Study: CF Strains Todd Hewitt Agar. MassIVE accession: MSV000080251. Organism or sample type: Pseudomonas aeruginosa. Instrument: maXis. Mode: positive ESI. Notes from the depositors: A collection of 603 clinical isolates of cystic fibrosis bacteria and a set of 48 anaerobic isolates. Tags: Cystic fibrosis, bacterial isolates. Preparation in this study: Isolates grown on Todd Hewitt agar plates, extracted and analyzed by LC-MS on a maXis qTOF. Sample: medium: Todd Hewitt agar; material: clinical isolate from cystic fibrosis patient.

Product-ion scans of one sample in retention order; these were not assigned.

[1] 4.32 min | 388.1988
98.0614 45
143.0940 47
171.1495 100
174.1111 51
188.0553 46
195.1088 67
201.1190 51
226.1067 49
243.1393 53
257.1377 45
277.1548 45
290.0579 47
305.1575 70
308.1715 49
311.2187 46
319.1642 47
320.1427 86
325.1683 53
327.2759 46
339.6627 59
344.1869 59
346.1783 63
346.6735 55
359.1577 51
364.1329 51
368.6697 76
369.1666 45
379.6856 49

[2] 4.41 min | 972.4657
105.0658 12
213.1208 20
215.1439 12
229.1546 12
244.1218 13
294.1277 12
320.1747 12
323.1705 13
339.2071 16
363.1732 14
423.2268 22
439.3540 14
440.2506 100
441.2557 28
442.2715 13
452.1719 12
489.2451 13
494.8840 12
527.2804 26
533.2351 12
659.3287 12
701.7608 13
725.4233 12
780.3650 15
840.2807 12
889.4706 22
928.4727 14
929.4779 12

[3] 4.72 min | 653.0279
86.0936 23
116.0676 40
147.0738 13
184.1123 15
197.1185 15
199.1374 22
200.1305 25
201.1378 16
215.1352 16
227.0967 31
227.1346 14
229.1504 19
244.1235 100
245.1253 32
293.1030 14
309.1704 15
326.2043 14
342.1757 13
373.6967 14
405.6969 15
455.2512 18
467.2570 15
516.7955 26
580.8292 14
583.3130 35
584.3076 17
614.3033 15
638.3418 17

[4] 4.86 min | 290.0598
110.0707 15
130.9975 13
145.0493 16
145.0923 16
159.0200 13
159.0874 14
172.0713 15
175.0588 14
179.0574 72
180.0599 23
181.0683 21
197.0658 17
207.0537 100
219.0164 19
225.0644 39
226.0654 15
233.1115 15
237.0300 41
253.0427 16
255.0405 59
262.0446 17
270.1805 47
271.1850 46
273.0495 72
274.0526 15
276.0822 14
281.0334 13
287.0250 16

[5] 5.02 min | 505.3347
112.0557 9
116.0673 11
145.0458 11
161.0936 11
162.0488 9
202.1098 11
211.1016 9
216.1281 9
221.9801 10
224.1148 9
247.0911 9
249.1547 11
269.1885 10
270.0764 9
281.1651 11
286.1707 9
291.0881 10
293.0416 12
313.1224 8
325.1468 9
329.9174 9
341.1840 8
370.2086 12
380.2126 9
386.1588 9
426.1628 9
487.0310 9
505.3351 100

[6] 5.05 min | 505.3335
134.0159 13
158.1149 12
169.0102 10
177.1089 12
184.1649 10
207.1114 11
211.1361 12
214.0578 13
214.0782 10
228.0903 10
239.0114 10
239.0759 14
257.1375 12
265.7907 12
270.0991 16
277.1195 10
278.1894 13
301.8206 10
302.9518 11
312.9779 11
347.2101 10
359.0746 12
359.2431 11
383.1796 11
412.9251 11
466.9598 10
480.9995 10
505.3340 100

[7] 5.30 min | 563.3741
114.0487 13
147.0757 13
173.1442 11
177.0479 11
185.0713 11
189.0582 11
189.8381 13
204.0613 9
223.1215 13
229.1587 9
257.8806 10
272.1184 12
288.1915 11
304.0459 11
305.0312 10
360.0543 13
380.2817 11
390.2079 13
394.9385 11
407.0760 16
409.1603 10
435.1057 12
466.1736 10
469.2820 12
473.1788 9
506.3907 12
561.8256 10
563.3791 100

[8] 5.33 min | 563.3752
87.1018 10
115.1042 7
116.0681 9
169.0205 10
241.1058 8
255.1552 8
260.1972 8
282.0688 9
300.2932 8
304.2888 9
305.1216 8
308.1920 9
320.3927 8
334.1552 7
341.2129 7
346.0330 10
347.0211 8
349.0051 8
365.2637 8
372.3571 8
393.9200 7
400.9427 8
413.0016 11
473.7328 10
475.0144 8
523.1738 9
543.6688 9
563.3758 100

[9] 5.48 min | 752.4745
187.0300 6
187.1387 7
201.1213 6
239.0479 5
244.1308 5
260.0847 6
265.9913 6
266.1497 100
267.1538 25
267.2008 7
272.8336 6
274.9919 5
284.1597 16
285.1587 6
313.1498 6
368.0651 7
385.2248 6
386.2086 6
393.7240 6
396.1481 5
401.8504 6
450.1996 7
471.4461 6
494.1587 7
506.3111 7
509.3904 6
559.0533 6
573.9290 7

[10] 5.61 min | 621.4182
150.0148 10
164.9847 8
172.9823 9
282.9512 10
296.0848 12
302.9623 8
311.2150 9
312.1450 9
335.2101 8
337.0434 9
372.9578 10
377.0211 11
380.2705 10
388.1182 9
402.9995 8
411.9401 8
416.4715 10
425.8055 9
437.4938 8
456.9363 8
457.0978 8
464.5231 11
472.8854 12
484.4676 13
540.0098 15
610.7448 8
615.3421 12
621.4160 100

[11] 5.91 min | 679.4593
51.0346 8
108.0558 9
201.1103 13
226.0173 10
286.1367 9
301.0103 10
315.1939 10
337.1126 11
342.1868 10
343.1841 10
350.9131 9
355.1750 9
367.2308 12
419.2344 8
419.9432 9
424.1825 10
474.8802 9
482.1599 10
486.9209 9
503.6794 9
533.0234 10
534.9206 10
584.2869 9
586.6535 10
590.3041 8
612.9919 10
648.5266 9
679.4609 100

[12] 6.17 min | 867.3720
74.0949 2
409.2288 3
413.2562 2
453.1673 100
453.2314 3
453.2780 2
454.1714 22
455.1678 13
456.1670 4
